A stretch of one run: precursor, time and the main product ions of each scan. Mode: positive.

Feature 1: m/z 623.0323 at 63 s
269.9369:4;
289.9429:6;
291.9397:4;
331.9547:9;
351.9608:8;
353.9562:4;
393.9705:19;
413.9767:12;
415.9719:12;
455.9872:18;
457.9834:7;
475.9932:21;
477.9892:37;
478.9903:4;
540.0056:93;
541.0099:12;
558.0168:30;
623.0334:100

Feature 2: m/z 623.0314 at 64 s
289.9435:6;
331.9546:10;
351.9586:8;
353.9558:4;
393.9691:24;
413.9747:13;
415.9706:13;
455.9855:20;
457.9842:5;
475.9933:22;
477.9883:37;
478.9873:4;
540.0052:97;
541.0076:10;
558.0156:32;
623.0318:100

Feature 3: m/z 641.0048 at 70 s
209.1180:8;
244.0862:9;
309.1409:9;
321.0440:11;
339.0580:9;
341.1488:9;
363.1478:9;
367.0970:10;
383.1370:9;
389.1282:8;
414.9936:11;
452.1072:9;
517.9953:16;
601.9474:9;
602.0201:100;
604.0295:15;
609.7837:10;
621.9171:12

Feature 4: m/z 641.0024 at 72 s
124.9857:10;
157.1046:9;
217.1034:8;
219.1419:13;
265.1544:8;
277.1295:8;
300.0758:10;
316.0584:9;
327.1312:8;
346.1310:10;
411.2405:8;
456.0031:11;
521.9989:8;
540.0084:11;
582.0100:9;
602.0235:100;
603.0205:27;
640.9941:34

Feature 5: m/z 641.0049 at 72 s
173.1359:9;
194.0531:7;
295.0059:7;
308.1042:10;
330.9824:7;
350.1804:7;
351.9579:8;
367.1942:7;
421.0528:7;
477.9911:7;
518.0013:9;
562.0068:7;
569.2596:9;
582.0074:9;
602.0211:100;
602.9957:9;
603.0286:18;
641.0016:15

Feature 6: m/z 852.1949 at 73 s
116.0712:7;
229.1565:23;
231.1721:100;
232.1742:11;
621.9744:6;
622.0294:63;
623.0384:14;
644.0198:7

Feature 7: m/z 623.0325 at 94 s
289.9448:6;
329.9569:5;
331.9531:12;
333.9507:4;
351.9592:9;
353.9540:5;
393.9696:23;
395.9640:4;
413.9752:14;
415.9712:14;
455.9864:21;
457.9836:7;
475.9929:23;
477.9880:39;
540.0060:100;
541.0078:13;
558.0158:34;
623.0311:96

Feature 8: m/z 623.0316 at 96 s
269.9371:4;
289.9426:7;
331.9537:12;
351.9597:8;
353.9557:5;
393.9699:22;
395.9672:4;
413.9767:14;
415.9717:14;
455.9872:20;
457.9842:6;
475.9943:22;
477.9894:37;
478.9897:4;
540.0070:100;
541.0079:11;
558.0172:34;
623.0334:95

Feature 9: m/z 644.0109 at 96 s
210.0381:8;
245.0877:8;
296.1351:7;
318.1298:9;
328.0008:7;
349.1266:7;
351.0615:7;
359.1367:9;
375.1040:7;
402.1953:9;
417.2838:7;
540.0170:7;
562.0110:7;
602.0260:34;
603.0276:8;
637.9551:8;
641.5128:7;
644.0178:100

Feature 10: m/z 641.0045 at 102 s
149.0189:8;
265.9095:7;
340.1839:7;
390.0898:8;
467.3495:10;
497.2199:7;
517.9875:7;
519.9921:8;
522.2626:7;
562.0165:9;
563.0154:8;
602.0275:100;
603.0316:46;
604.0292:10;
641.0010:24

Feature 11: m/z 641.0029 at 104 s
177.0305:8;
204.0895:8;
283.0510:7;
296.1603:14;
315.0876:7;
323.1523:10;
349.1326:7;
356.1853:7;
409.0468:7;
451.1608:7;
518.0245:9;
558.2193:7;
589.9549:10;
601.9382:7;
602.0242:100;
603.0253:7;
631.0093:11;
637.9603:7

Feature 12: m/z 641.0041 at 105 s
136.0776:10;
171.0749:9;
188.0163:10;
310.1652:8;
352.0691:8;
399.1605:11;
411.7144:9;
428.1101:13;
432.1456:8;
455.9829:11;
562.0406:8;
602.0219:100;
602.9636:9;
603.0182:29;
603.0577:15;
622.0132:16;
637.9677:10;
641.0114:16

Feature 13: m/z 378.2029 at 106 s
110.0757:14;
116.0755:22;
120.0819:15;
130.0716:7;
136.0789:100;
136.1181:7;
137.0789:9;
162.0584:8;
175.0899:7;
176.0762:8;
183.0624:9;
196.0636:13;
233.1286:10;
234.1355:9;
241.0826:7;
247.0368:7;
262.0789:8;
332.2171:7

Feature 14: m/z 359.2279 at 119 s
101.0771:8;
102.0596:16;
116.0751:11;
129.0698:13;
138.0966:21;
155.1179:13;
156.1030:9;
174.0462:8;
182.1314:100;
183.1164:71;
184.1231:14;
185.1694:11;
196.1437:9;
197.1289:30;
198.1303:10;
200.1380:9;
214.1541:11;
215.1454:25

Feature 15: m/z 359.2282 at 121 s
110.1046:10;
116.0776:12;
129.0750:13;
138.0953:11;
141.0680:22;
155.1219:13;
158.1198:11;
170.1234:19;
182.1316:95;
183.1142:100;
184.1172:8;
197.1314:45;
200.1390:20;
201.1259:31;
207.9537:8;
210.1296:14;
214.1579:16;
215.1408:18

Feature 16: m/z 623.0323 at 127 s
269.9371:4;
289.9426:6;
291.9378:5;
331.9537:12;
351.9599:9;
353.9545:5;
393.9700:24;
413.9760:15;
415.9720:15;
455.9876:19;
457.9836:6;
475.9931:21;
477.9882:38;
478.9859:5;
540.0057:100;
541.0092:12;
558.0167:32;
623.0317:93

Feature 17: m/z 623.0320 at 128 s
269.9372:5;
289.9432:8;
331.9532:12;
351.9601:10;
353.9553:5;
393.9697:23;
395.9649:4;
413.9764:16;
415.9714:16;
455.9875:21;
457.9833:7;
475.9941:23;
477.9890:41;
478.9879:5;
540.0062:100;
541.0084:13;
558.0169:32;
623.0324:98

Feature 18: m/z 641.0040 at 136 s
162.0469:8;
203.1228:8;
254.1523:8;
286.1706:9;
303.0601:10;
304.1327:12;
310.1624:9;
352.1958:8;
375.0811:7;
509.1807:12;
517.0781:8;
518.0043:15;
520.0062:12;
566.1838:9;
582.0117:14;
602.0225:100;
603.0392:8;
622.0086:8

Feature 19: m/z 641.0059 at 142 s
171.1206:34;
184.0658:24;
187.1412:14;
200.1863:15;
213.1010:15;
270.1435:15;
274.1218:15;
302.0837:20;
311.1834:16;
338.1317:18;
340.1889:15;
365.1365:15;
419.1481:16;
601.9291:21;
601.9710:15;
602.0212:100;
603.0553:17;
641.0092:38

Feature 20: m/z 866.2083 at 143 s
132.1030:6;
199.1835:17;
222.0738:5;
226.1179:5;
229.1593:4;
243.1213:5;
245.1875:100;
246.1907:11;
247.1816:4;
269.1124:4;
357.1425:4;
376.1605:4;
417.0685:5;
539.0661:4;
622.0306:44;
623.0229:7;
644.0342:5

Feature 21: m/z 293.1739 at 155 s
99.0521:8;
102.0975:35;
109.1087:6;
119.0941:8;
120.0844:8;
123.1191:10;
136.0783:19;
138.0955:8;
145.0511:24;
156.1068:7;
162.0765:9;
166.0867:10;
181.0615:6;
202.1086:100;
203.1118:13;
228.1293:8;
275.1565:8;
293.1704:59

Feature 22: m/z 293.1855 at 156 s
102.0971:30;
119.0551:5;
120.0853:8;
123.1233:23;
124.1234:6;
129.1045:4;
136.0786:6;
145.0526:21;
146.0571:5;
155.1209:5;
180.1046:5;
202.1075:100;
203.1083:15;
223.0485:5;
228.1245:7;
291.1340:5

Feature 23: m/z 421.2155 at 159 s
98.1032:7;
102.0437:7;
133.0527:100;
134.0588:8;
136.0784:15;
144.1043:45;
149.0779:33;
159.0954:7;
177.1057:8;
180.0676:14;
244.1181:11;
258.1325:23;
261.1277:7;
262.1277:36;
276.1429:94;
277.1455:9;
293.1168:14;
405.1681:14

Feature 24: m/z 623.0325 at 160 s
289.9424:8;
290.9269:4;
291.9401:4;
331.9522:12;
351.9583:9;
353.9549:5;
393.9691:22;
395.9655:5;
413.9759:16;
415.9724:14;
455.9866:20;
457.9817:7;
475.9925:23;
477.9894:38;
540.0059:100;
541.0095:11;
558.0165:35;
623.0323:92

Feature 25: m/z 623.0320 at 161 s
289.9431:5;
291.9397:4;
331.9542:8;
351.9594:5;
373.9629:4;
393.9701:18;
413.9759:10;
415.9713:13;
455.9873:17;
457.9822:5;
475.9927:18;
477.9886:32;
478.9859:5;
540.0052:93;
541.0087:11;
558.0166:29;
623.0306:100

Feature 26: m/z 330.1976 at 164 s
110.0759:16;
116.0759:16;
166.0622:28;
171.1506:100;
172.1559:16;
173.1301:36;
185.1670:16;
199.1447:23;
201.1263:13;
209.1419:13;
213.1234:13;
217.1550:10;
220.1081:15;
231.1702:16;
233.1395:18;
237.1338:69;
261.1354:30;
279.1457:16

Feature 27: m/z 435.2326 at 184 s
98.1009:9;
116.0751:6;
120.0841:13;
132.0692:8;
133.0533:95;
134.0524:7;
144.1058:13;
178.0521:7;
191.1158:5;
196.0984:7;
215.1408:5;
230.1369:6;
234.1141:14;
240.1184:5;
245.1508:8;
258.1345:18;
276.1446:100;
277.1427:13

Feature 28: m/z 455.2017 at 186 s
116.0756:8;
120.0846:9;
132.0844:53;
155.1206:6;
178.0886:100;
179.0920:11;
183.1165:6;
200.1406:71;
201.1429:10;
228.1355:21;
229.1565:5;
250.1075:6;
278.0999:16;
291.1700:7;
296.1128:96;
297.1154:14;
298.1252:6;
344.1297:6

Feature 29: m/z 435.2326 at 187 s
98.1035:6;
133.0524:100;
134.0561:7;
144.1048:17;
258.1341:18;
276.1445:78;
277.1465:13

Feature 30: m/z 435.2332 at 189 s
115.0451:6;
116.0740:5;
120.0859:12;
133.0529:100;
136.0809:6;
144.1054:16;
146.0651:4;
155.1188:4;
188.0757:4;
189.0766:6;
201.1211:5;
258.1334:26;
259.1402:5;
276.1435:97;
277.1478:10

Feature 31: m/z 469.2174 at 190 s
115.0450:6;
116.0755:13;
133.0532:100;
134.0591:6;
144.1037:11;
196.1457:24;
197.1303:34;
214.1561:59;
215.1426:7;
224.1411:18;
225.1222:8;
229.1517:10;
242.1503:25;
258.1351:25;
276.1435:96;
277.1518:7;
355.2339:6;
469.2242:6

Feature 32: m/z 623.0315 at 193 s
269.9362:5;
287.9460:5;
289.9441:7;
331.9534:14;
351.9582:10;
353.9541:5;
393.9688:21;
395.9656:4;
413.9771:14;
415.9726:13;
455.9865:21;
457.9823:6;
475.9934:24;
477.9881:41;
540.0060:100;
541.0072:13;
558.0165:33;
623.0318:100

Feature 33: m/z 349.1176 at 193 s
158.1192:3;
192.0668:7;
212.0711:6;
240.0658:82;
241.0715:27;
349.1169:100

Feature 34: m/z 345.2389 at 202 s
114.1319:100;
115.1347:14;
120.0845:15;
123.1195:5;
142.0885:5;
146.1236:5;
173.1331:14;
175.1209:16;
185.1050:17;
233.1636:37;
239.1482:5;
261.1623:9;
271.1790:6;
288.2035:8

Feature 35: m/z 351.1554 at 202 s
120.0852:7;
166.0488:4;
178.0521:100;
179.0553:4;
191.1109:5;
192.0301:15;
192.0671:38;
201.1271:5;
234.1123:99;
235.1194:17;
349.1190:5

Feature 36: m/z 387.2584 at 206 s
102.0993:8;
136.0417:7;
143.1183:8;
146.1213:12;
157.1315:7;
158.0993:7;
178.1212:25;
183.1223:7;
185.1020:7;
191.1447:6;
197.1377:12;
202.1105:7;
203.1126:5;
205.1307:100;
213.0607:7;
230.1128:7;
259.0817:6;
268.0970:13

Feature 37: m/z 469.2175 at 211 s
115.0449:7;
116.0776:6;
120.0864:15;
130.0709:10;
132.0847:50;
133.0529:66;
134.0506:7;
178.0847:9;
179.1073:7;
191.1405:8;
213.1248:8;
227.0985:6;
285.2023:100;
286.2031:21;
292.1195:27;
310.1280:56;
311.1303:9;
467.2246:8

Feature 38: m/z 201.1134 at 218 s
95.0909:100;
96.0948:8;
109.1078:29;
110.1134:7;
113.0650:10;
118.0763:6;
119.0910:17;
121.1081:6;
127.1218:6;
128.0705:6;
129.0299:6;
137.0541:8;
137.0996:8;
143.0745:6;
147.0863:8;
148.9594:6;
163.0336:6;
167.0392:6

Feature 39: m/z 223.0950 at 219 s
95.0920:15;
105.0811:19;
109.1056:36;
119.0931:18;
134.9526:15;
143.1137:16;
145.0678:19;
150.0958:90;
152.1084:52;
158.9119:16;
176.0661:15;
179.0725:18;
193.0372:22;
194.0564:20;
194.0795:24;
195.0871:100;
199.0576:31;
200.1159:18

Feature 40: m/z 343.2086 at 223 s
120.0850:7;
129.0532:7;
143.0344:5;
149.0511:4;
164.0406:4;
165.0204:14;
189.1275:4;
198.1845:12;
215.0626:4;
237.1465:5;
240.0679:7;
258.1436:3;
264.0708:5;
266.0816:22;
267.0884:6;
325.1967:8;
341.1969:3;
343.2077:100

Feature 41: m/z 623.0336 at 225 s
125.9966:5;
289.9420:6;
331.9548:11;
333.9500:4;
351.9591:9;
353.9569:5;
393.9700:23;
413.9774:13;
415.9723:15;
455.9890:19;
457.9852:7;
475.9938:24;
477.9899:41;
478.9886:5;
540.0067:100;
541.0106:13;
558.0170:34;
623.0334:100

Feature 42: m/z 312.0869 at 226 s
103.0566:11;
107.0531:13;
120.0848:26;
121.0888:8;
164.0319:9;
165.0227:77;
166.0245:6;
196.0805:5;
219.0896:5;
220.0789:14;
222.0923:5;
248.0776:9;
249.0712:15;
250.0817:5;
264.0660:13;
266.0829:100;
267.0846:31;
268.0913:10

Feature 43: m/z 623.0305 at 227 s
289.9461:7;
329.9597:4;
331.9571:12;
351.9636:9;
353.9583:5;
393.9740:23;
395.9701:5;
413.9811:13;
415.9759:15;
455.9914:19;
457.9875:6;
475.9979:24;
477.9929:41;
478.9956:5;
540.0102:100;
541.0130:13;
558.0213:35;
623.0340:91

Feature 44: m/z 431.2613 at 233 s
120.0917:6;
172.1329:5;
175.0869:4;
184.0834:5;
184.1709:13;
185.1758:5;
213.0800:4;
217.1115:8;
231.0822:23;
252.1917:5;
260.1739:5;
270.2031:24;
373.2054:5;
395.2391:11;
396.2516:4;
413.2481:55;
414.2560:21;
431.2596:100

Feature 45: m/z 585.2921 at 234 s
116.0750:7;
148.0425:6;
178.0506:9;
184.0737:17;
213.1243:100;
214.1249:6;
232.0973:84;
233.1006:14;
234.1125:20;
294.1255:6;
310.1325:6;
311.1385:5;
318.1897:6;
345.1802:11;
381.1968:5;
455.9886:9;
541.2682:5;
558.0151:26

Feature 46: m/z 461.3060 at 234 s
116.0690:7;
119.0897:8;
120.0888:11;
130.0497:7;
133.0666:7;
135.0840:10;
147.1221:9;
155.0879:10;
161.1357:7;
180.1058:7;
185.1353:7;
187.1164:7;
191.1056:7;
202.1064:13;
225.1635:9;
252.2027:7;
270.2068:21;
461.3088:100

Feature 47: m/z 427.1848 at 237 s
178.0519:28;
192.0673:9;
198.1853:6;
234.1127:57;
235.1172:7;
264.0669:5;
266.0810:100;
267.0847:26;
268.0870:4

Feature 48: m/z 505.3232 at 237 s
145.1029:52;
157.1041:60;
159.0845:64;
161.1318:57;
171.1239:58;
174.1465:57;
175.1510:71;
183.1167:49;
185.1366:100;
189.1291:61;
193.1221:85;
197.1372:55;
201.1286:70;
213.1236:69;
231.1373:78;
233.1587:51;
267.1593:52;
423.2843:50

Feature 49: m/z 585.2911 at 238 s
116.0737:7;
178.0526:6;
213.1240:100;
214.1278:10;
232.0973:17;
234.1128:69;
235.1169:8;
262.1069:25;
263.1099:4

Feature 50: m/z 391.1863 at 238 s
166.0510:5;
178.0522:51;
179.0543:6;
192.0684:17;
222.0409:7;
232.0970:13;
234.1129:100;
235.1167:8;
278.1003:7;
389.2527:7

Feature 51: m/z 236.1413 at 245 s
96.0285:5;
99.0448:6;
107.0563:5;
107.0929:12;
115.0568:6;
119.0924:8;
121.0324:5;
128.0648:5;
133.1035:7;
136.0583:37;
138.0538:16;
142.1258:100;
143.1295:18;
144.0152:6;
148.1251:6;
160.1364:6;
173.0832:5;
180.0740:5

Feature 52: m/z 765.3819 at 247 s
147.0775:13;
244.1297:96;
245.1362:12;
268.0962:34;
269.1011:6;
296.0918:100;
297.0932:18;
357.2049:5;
379.1571:4;
409.1729:27

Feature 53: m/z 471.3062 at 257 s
123.1220:13;
145.0528:14;
159.0627:13;
162.0759:21;
162.1374:12;
200.1511:12;
202.1092:50;
213.1312:13;
216.1254:16;
255.1694:11;
267.1419:11;
324.2182:35;
325.2171:15;
331.1797:28;
371.2158:100;
372.2156:12;
424.3106:15;
471.3065:64

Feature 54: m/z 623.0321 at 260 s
287.9464:5;
289.9426:7;
331.9531:12;
351.9583:9;
353.9541:6;
373.9629:5;
393.9684:23;
413.9738:15;
415.9708:15;
455.9861:22;
457.9810:8;
475.9921:22;
477.9869:41;
478.9863:5;
540.0042:100;
541.0059:13;
558.0151:34;
623.0311:94

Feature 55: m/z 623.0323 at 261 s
289.9431:7;
290.9256:4;
331.9530:9;
351.9593:7;
353.9553:5;
393.9707:18;
413.9755:12;
415.9719:14;
455.9870:18;
457.9805:6;
475.9926:20;
477.9884:35;
478.9870:4;
540.0052:93;
541.0090:12;
558.0159:30;
559.0201:4;
623.0311:100

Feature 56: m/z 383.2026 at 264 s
151.0785:18;
153.0541:10;
163.1124:6;
183.0662:4;
195.0997:5;
209.0817:11;
210.0858:100;
211.0927:24;
235.0926:5;
239.0915:13;
295.1143:94;
296.1208:14;
365.2063:5;
381.2648:6;
383.2044:4

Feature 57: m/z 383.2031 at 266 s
109.0332:5;
137.0636:6;
139.0733:5;
151.0742:13;
153.0605:13;
175.0964:4;
179.0703:9;
185.1353:5;
195.1011:13;
202.1064:8;
205.0807:5;
209.0825:8;
210.0872:100;
211.0945:9;
235.0916:9;
236.0970:5;
239.0881:20;
295.1142:23

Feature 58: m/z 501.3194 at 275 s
119.0897:29;
133.1057:26;
147.1205:25;
161.0972:23;
169.1089:23;
171.1212:23;
173.1354:47;
175.1479:24;
185.1345:38;
187.1495:61;
189.1650:27;
191.1428:20;
231.1372:42;
233.1527:31;
249.1556:20;
455.3117:74;
456.3146:24;
501.3166:100

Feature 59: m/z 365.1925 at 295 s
123.0845:5;
149.0648:9;
161.0090:7;
162.1051:5;
207.1007:100;
208.1022:36;
222.1074:7;
227.0618:7;
235.1729:5;
243.0546:6;
247.0924:5;
249.1082:8;
283.1178:6;
304.1548:10;
319.1607:10;
333.1952:6;
347.1730:5;
363.1709:5

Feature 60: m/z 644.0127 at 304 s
119.0854:7;
191.0834:7;
191.1098:6;
205.1169:9;
207.1039:8;
289.1806:7;
331.1888:20;
333.1659:15;
333.2018:100;
334.1628:8;
334.2129:22;
335.2214:43;
336.2148:9;
337.0969:8;
352.2253:7;
485.3091:7;
487.0322:8;
602.0264:18

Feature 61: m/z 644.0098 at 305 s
333.2011:100;
334.2050:17;
335.2203:72;
336.2172:8;
644.0067:6

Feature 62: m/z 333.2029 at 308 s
131.0870:4;
133.1028:9;
139.0819:6;
149.1404:5;
175.1125:6;
199.0148:6;
201.1302:8;
217.1616:5;
247.0938:9;
247.1236:6;
258.1867:5;
260.2098:6;
275.2057:4;
278.2169:7;
285.1062:4;
317.2094:11;
331.1963:4;
333.2023:100

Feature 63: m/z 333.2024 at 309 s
107.0551:10;
125.0231:8;
131.0864:16;
134.1235:7;
142.0300:8;
149.1356:10;
153.0777:8;
164.1160:8;
175.1095:9;
189.1286:11;
231.0532:9;
240.1157:9;
247.0848:10;
261.1076:7;
317.2063:12;
331.1869:10;
331.2116:12;
333.2003:100

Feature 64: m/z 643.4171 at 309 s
333.2031:100;
334.2065:17;
335.2183:35;
336.2218:5

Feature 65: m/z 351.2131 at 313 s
123.0512:2;
136.0983:2;
174.1303:2;
203.0718:2;
205.1203:2;
207.1030:11;
208.1010:2;
209.0500:2;
211.0961:29;
212.0902:3;
227.0599:7;
240.1006:2;
245.0685:8;
246.0671:2;
259.1041:2;
263.0811:5;
334.2043:2;
351.2116:100

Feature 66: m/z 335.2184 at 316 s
112.9750:8;
124.1184:13;
133.1055:6;
136.0575:15;
173.1326:10;
183.1133:7;
191.1393:6;
194.1205:9;
210.1473:6;
225.1041:6;
274.2141:9;
275.1625:7;
292.2282:7;
293.2373:9;
317.2109:7;
327.1000:7;
333.2016:23;
335.2176:100

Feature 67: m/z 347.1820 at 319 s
95.0957:9;
121.1046:10;
203.0682:12;
207.0972:25;
207.1385:7;
209.0758:9;
229.0522:8;
231.0511:10;
247.0949:97;
248.0985:7;
259.0844:10;
259.1399:7;
261.1107:100;
262.1134:7;
277.2148:9;
278.2297:7;
315.1948:7;
347.1808:52

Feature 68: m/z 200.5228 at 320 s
107.0525:29;
117.0745:19;
119.0802:7;
123.0870:7;
129.0728:10;
131.0553:15;
133.0699:34;
134.0756:8;
140.1495:16;
141.0725:10;
143.0930:10;
144.0607:29;
145.0670:60;
146.0707:28;
147.0852:12;
158.0739:30;
173.0984:100;
175.1148:28

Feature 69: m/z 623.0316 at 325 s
289.9426:6;
331.9537:9;
351.9588:6;
353.9557:5;
393.9701:19;
413.9758:13;
415.9707:11;
455.9867:19;
457.9821:6;
475.9933:20;
477.9884:38;
478.9848:5;
540.0044:100;
541.0084:11;
558.0153:32;
623.0305:95

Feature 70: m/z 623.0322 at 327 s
289.9435:5;
331.9526:10;
351.9592:8;
353.9549:5;
393.9690:20;
395.9639:4;
413.9757:12;
415.9702:13;
455.9854:18;
457.9792:6;
475.9917:20;
477.9883:38;
478.9896:5;
540.0054:97;
541.0071:10;
558.0160:31;
623.0309:100

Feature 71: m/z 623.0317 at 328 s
269.9357:5;
289.9438:7;
291.9391:4;
331.9532:11;
351.9597:9;
373.9637:5;
393.9698:19;
395.9656:4;
413.9743:17;
415.9724:14;
455.9879:19;
457.9816:5;
475.9933:23;
477.9891:38;
540.0058:94;
541.0091:11;
558.0175:31;
623.0322:100

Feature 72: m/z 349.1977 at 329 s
121.0704:4;
135.0824:5;
207.1058:7;
209.1192:8;
225.0835:9;
232.0592:4;
233.0695:4;
233.1145:5;
243.0905:7;
247.0826:10;
261.1101:100;
262.1122:8;
263.1236:14;
264.1292:6;
269.0695:6;
269.1032:5;
337.1671:7;
347.1777:4

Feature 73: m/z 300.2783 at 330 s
95.0940:13;
117.0754:13;
121.1067:13;
140.1473:90;
159.1214:16;
209.1526:31;
211.1538:17;
212.1585:12;
235.1654:21;
250.2531:32;
253.1893:20;
263.7318:21;
275.1932:18;
280.2631:100;
281.2680:16;
282.3069:14;
284.2960:18;
298.3095:72

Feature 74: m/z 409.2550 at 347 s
105.0852:7;
110.0710:7;
133.1025:7;
151.1144:6;
156.0395:13;
169.0500:37;
183.0610:8;
217.0792:12;
225.1146:9;
237.1325:6;
247.0908:8;
261.1587:6;
280.1583:11;
308.1974:8;
321.1667:100;
323.1814:8;
347.1559:10;
409.2567:9

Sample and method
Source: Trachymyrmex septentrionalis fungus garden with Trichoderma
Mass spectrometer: impact
Treatment: Trichoderma sp. JKS1921
Material: fungus garden
Extract: dichloromethane-methanol 2:1
Project: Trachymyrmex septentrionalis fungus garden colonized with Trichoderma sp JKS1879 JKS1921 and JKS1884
